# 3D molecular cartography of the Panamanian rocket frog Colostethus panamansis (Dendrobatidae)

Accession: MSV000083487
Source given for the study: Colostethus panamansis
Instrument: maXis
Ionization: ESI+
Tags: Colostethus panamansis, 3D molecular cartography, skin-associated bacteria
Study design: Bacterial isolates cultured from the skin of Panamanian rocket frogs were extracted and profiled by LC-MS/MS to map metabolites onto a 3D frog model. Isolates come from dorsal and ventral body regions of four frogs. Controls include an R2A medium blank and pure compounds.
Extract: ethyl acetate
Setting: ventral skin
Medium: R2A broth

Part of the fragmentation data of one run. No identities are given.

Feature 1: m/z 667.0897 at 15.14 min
309.0670:4 477.9854:5 540.0042:12 622.0283:100 623.0336:15

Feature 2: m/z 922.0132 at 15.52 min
164.0116:7 478.2687:5 498.9449:9 622.0305:12 644.0039:7 644.0529:5 660.6699:5 710.8055:5 722.6286:5 879.0117:6 922.0135:100

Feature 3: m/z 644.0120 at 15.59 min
272.0210:6 286.0656:4 321.2533:4 325.7850:5 380.8145:4 382.0436:5 390.7381:4 410.7969:3 473.7314:4 475.6682:4 478.7368:3 501.8956:4 502.0202:5 507.7418:4 514.7733:4 561.8962:4 582.0540:4 582.0869:4 587.6707:3 602.0185:13 618.9696:3 644.0137:100

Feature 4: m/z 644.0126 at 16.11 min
105.9868:4 287.9402:4 336.1687:5 410.9647:5 438.1404:4 441.7921:4 460.6820:5 462.7648:5 469.7874:6 490.3943:4 497.7268:5 511.7569:7 539.9081:4 564.0111:4 574.7070:4 579.9791:6 587.6342:4 602.0287:21 603.0173:7 607.1185:4 619.9807:7 644.0109:100

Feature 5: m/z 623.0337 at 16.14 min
289.9435:4 329.9576:4 331.9533:10 351.9609:7 353.9554:4 393.9708:16 395.9666:4 413.9770:10 415.9738:12 455.9868:18 457.9859:5 475.9927:17 477.9892:36 478.9896:5 540.0062:85 541.0068:10 558.0178:26 623.0323:100

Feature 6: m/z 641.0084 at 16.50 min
250.9112:29 252.0761:26 373.9664:29 429.8703:32 433.9471:27 465.8105:26 492.2494:27 502.0025:26 507.7831:27 511.7223:24 516.8856:32 559.1697:24 565.8708:24 574.7451:28 578.7226:32 579.7680:29 602.0208:100 603.0377:41

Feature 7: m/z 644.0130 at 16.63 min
227.9965:4 300.8212:5 330.9917:5 349.9638:4 391.7144:4 450.7653:4 475.9982:4 582.0084:4 582.6691:4 602.0151:10 602.0570:5 606.6770:5 622.0132:4 630.7326:4 644.0116:100

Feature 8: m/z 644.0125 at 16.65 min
256.8844:6 308.9949:5 320.8148:5 321.9400:6 469.3559:7 483.0990:5 488.9410:5 512.8824:4 520.0070:7 554.8024:5 558.0113:5 563.7648:5 569.8813:6 602.0267:10 639.9781:6 644.0084:100

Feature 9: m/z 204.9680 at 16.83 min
98.9751:50 115.0544:38 130.9250:47 143.9246:47 143.9664:44 149.9051:45 166.9180:42 166.9454:50 167.9159:99 168.9218:67 176.0602:50 177.9263:32 184.9516:54 185.9288:100 186.9337:75 187.9202:39 202.9597:59

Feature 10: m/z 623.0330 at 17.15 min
269.9395:4 289.9420:6 290.9282:5 311.9468:4 329.9589:5 331.9553:11 333.9505:4 351.9615:8 353.9562:5 393.9695:18 413.9770:12 415.9726:13 455.9870:13 457.9842:7 475.9942:17 477.9891:32 478.9854:4 540.0063:83 541.0076:10 558.0159:31 623.0322:100

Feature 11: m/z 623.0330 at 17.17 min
274.9321:4 289.9450:5 311.9467:4 329.9591:4 331.9539:9 351.9573:7 353.9564:5 373.9642:4 391.9753:4 393.9699:18 395.9652:4 413.9755:15 415.9714:12 455.9869:17 457.9834:6 475.9933:17 477.9887:32 478.9891:5 540.0044:87 541.0088:10 558.0157:27 623.0314:100

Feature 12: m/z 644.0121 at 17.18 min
254.9189:6 345.8449:6 427.8341:5 519.9886:8 560.6604:5 602.0201:12 644.0107:100

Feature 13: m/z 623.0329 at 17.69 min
289.9423:6 290.9250:5 291.9391:4 309.9502:4 311.9474:4 331.9525:13 333.9492:4 351.9598:9 353.9552:5 373.9645:4 393.9702:18 413.9769:12 415.9713:11 455.9872:19 457.9847:6 475.9932:19 477.9898:34 478.9905:4 540.0055:88 541.0073:10 558.0151:29 623.0313:100

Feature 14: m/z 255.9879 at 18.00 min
105.0722:14 112.0547:16 139.1195:11 150.9780:11 165.1034:10 168.9236:10 171.1284:13 185.1668:13 203.9175:12 204.9411:44 206.9257:15 218.9283:12 221.9537:12 222.9525:25 224.9406:14 225.1473:10 232.9467:9 234.9294:15 236.9319:15 240.8604:9 240.9682:100 242.9413:13

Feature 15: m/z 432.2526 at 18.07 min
96.9948:7 110.0406:12 125.0699:13 126.0757:14 137.0685:79 138.0773:13 182.1270:53 213.9857:8 221.1636:28 236.9826:9 249.1567:24 250.1402:9 250.1668:11 260.1317:8 278.1206:7 295.2206:7 327.1362:10 374.7865:7 386.1584:8 387.1919:30 388.1791:8 432.2539:100

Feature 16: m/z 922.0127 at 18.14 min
139.0440:6 150.0887:5 164.9160:6 229.0454:5 252.1293:5 263.0207:6 275.0922:7 285.1725:7 305.2729:5 453.9719:6 553.1968:6 585.7630:5 614.7827:5 622.0367:6 644.0002:10 646.3705:5 677.9946:7 742.6954:5 753.0070:5 783.9678:6 786.5604:6 922.0077:100

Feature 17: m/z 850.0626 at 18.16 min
182.9266:4 213.1640:4 229.0515:100 230.0530:10 236.9912:5 397.8770:4 412.2631:5 466.0848:4 508.9012:5 524.8578:5 565.8277:4 588.6436:4 601.2119:4 613.1432:5 644.0146:34 644.3784:4 645.0240:9 649.5681:5 704.0966:5 710.8861:4 790.8563:4 843.3038:5

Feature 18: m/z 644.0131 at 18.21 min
167.0119:6 195.0270:7 209.1185:8 271.0910:8 271.1540:7 275.0798:8 313.0194:5 376.9361:7 424.8980:6 449.9478:6 454.0977:7 488.8855:7 542.0032:9 607.1741:5 626.2328:5 641.3795:7 644.0151:100

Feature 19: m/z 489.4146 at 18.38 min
132.9873:5 139.0797:5 157.0164:5 173.0662:12 220.0122:5 263.1633:6 305.1651:7 344.1503:5 388.2908:6 398.3442:5 404.2370:5 426.3388:6 442.2647:8 444.3495:100 445.3524:42 446.3406:12 446.3589:16 487.2818:8 487.3754:6

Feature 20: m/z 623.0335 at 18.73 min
269.9385:6 289.9453:8 291.9406:5 309.9519:5 311.9472:7 329.9541:5 331.9560:9 333.9503:6 351.9610:8 371.9669:5 393.9715:25 413.9772:15 415.9717:19 455.9873:17 457.9829:7 475.9933:24 477.9883:37 540.0059:99 541.0067:9 558.0177:33 559.0190:5 623.0313:100

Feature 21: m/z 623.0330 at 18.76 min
269.9343:6 287.9431:4 289.9434:6 290.9316:4 309.9555:4 331.9553:11 351.9597:7 352.9445:4 353.9536:4 373.9649:6 393.9700:24 413.9764:13 415.9706:12 455.9895:16 457.9843:5 475.9954:20 477.9892:32 540.0052:86 541.0087:10 558.0151:29 623.0319:100

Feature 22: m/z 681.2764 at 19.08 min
123.0412:3 126.0708:4 173.0774:3 233.0755:5 233.1527:3 241.1457:3 245.0775:3 265.1578:4 267.0905:3 311.1841:3 449.2289:3 471.0191:3 493.2469:3 545.2739:3 546.2637:6 589.2591:4 591.2756:16 592.2773:6 622.0163:5 635.2639:8 636.2669:6 681.2698:100

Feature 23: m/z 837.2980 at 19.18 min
113.0955:8 117.0907:6 133.1011:6 163.0732:7 239.1322:5 301.1458:5 311.0259:5 326.1433:6 330.9956:7 351.1855:5 417.2823:6 463.2427:7 596.2103:5 616.3287:6 661.4268:5 677.3472:5 701.3071:6 747.2993:20 747.3451:10 748.2983:14 804.4413:5 837.2913:100

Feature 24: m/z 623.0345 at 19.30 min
269.9375:5 287.9452:5 289.9434:11 291.9417:4 331.9547:12 351.9579:8 353.9535:7 373.9672:6 393.9734:21 413.9765:16 415.9744:14 455.9884:18 457.9814:8 475.9921:20 477.9871:36 540.0054:96 541.0112:6 558.0145:34 623.0339:100

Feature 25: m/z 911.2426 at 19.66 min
103.0755:8 120.0136:5 149.1058:6 181.0872:6 217.0779:6 250.1519:6 251.1263:6 278.1399:6 363.2129:7 447.1091:5 554.0061:100 555.0186:17 556.0100:11 564.3088:5 598.0332:5 603.0994:5 730.1437:6 830.0793:5 908.6692:5 909.4033:8 909.6160:15 911.2562:24

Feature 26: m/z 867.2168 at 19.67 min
107.0835:6 138.0354:6 179.0753:6 187.1119:6 233.0930:8 267.0898:6 287.1832:6 291.1843:6 307.1082:7 347.1776:7 355.0659:6 421.1873:6 553.9332:10 554.0103:100 555.0081:23 556.0001:10 642.0532:7 654.0388:6 667.3642:6 850.1982:7 865.4750:6 867.2165:30

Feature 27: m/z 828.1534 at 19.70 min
107.0294:6 111.1181:6 137.0555:6 145.9180:7 146.9865:6 170.0947:6 181.0798:7 185.0799:6 195.0988:8 214.1273:6 232.0923:7 273.1251:10 315.1249:8 330.1918:10 331.1780:6 333.2810:7 344.2000:6 476.3429:6 495.2853:6 557.0079:7 825.7630:6 828.1470:100

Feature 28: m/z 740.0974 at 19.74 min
95.0863:7 112.0557:8 125.0611:6 137.0518:7 141.0547:13 160.0004:6 177.0901:6 185.0783:9 193.0846:6 242.1339:29 255.1218:9 264.1305:6 295.1173:10 301.1228:7 307.1754:6 307.1973:7 325.1407:6 337.1856:7 343.2154:6 421.3126:7 623.3060:6 740.0938:100

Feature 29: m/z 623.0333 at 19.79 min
265.9428:6 269.9388:6 289.9412:7 311.9500:7 329.9592:6 331.9547:9 351.9576:7 353.9527:8 371.9698:6 393.9711:24 395.9720:5 413.9743:11 415.9725:19 455.9860:24 457.9748:6 475.9945:29 477.9889:38 540.0068:100 541.0034:10 558.0168:30 559.0273:8 623.0318:91

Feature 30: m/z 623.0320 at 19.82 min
248.9801:4 287.9490:8 289.9404:7 329.9601:5 331.9575:8 333.9501:5 349.9630:3 351.9587:7 393.9706:17 395.9667:5 413.9798:14 415.9770:8 455.9857:12 457.9865:6 475.9942:18 477.9928:34 494.0045:4 540.0062:77 541.0087:10 558.0186:30 559.0208:3 623.0325:100
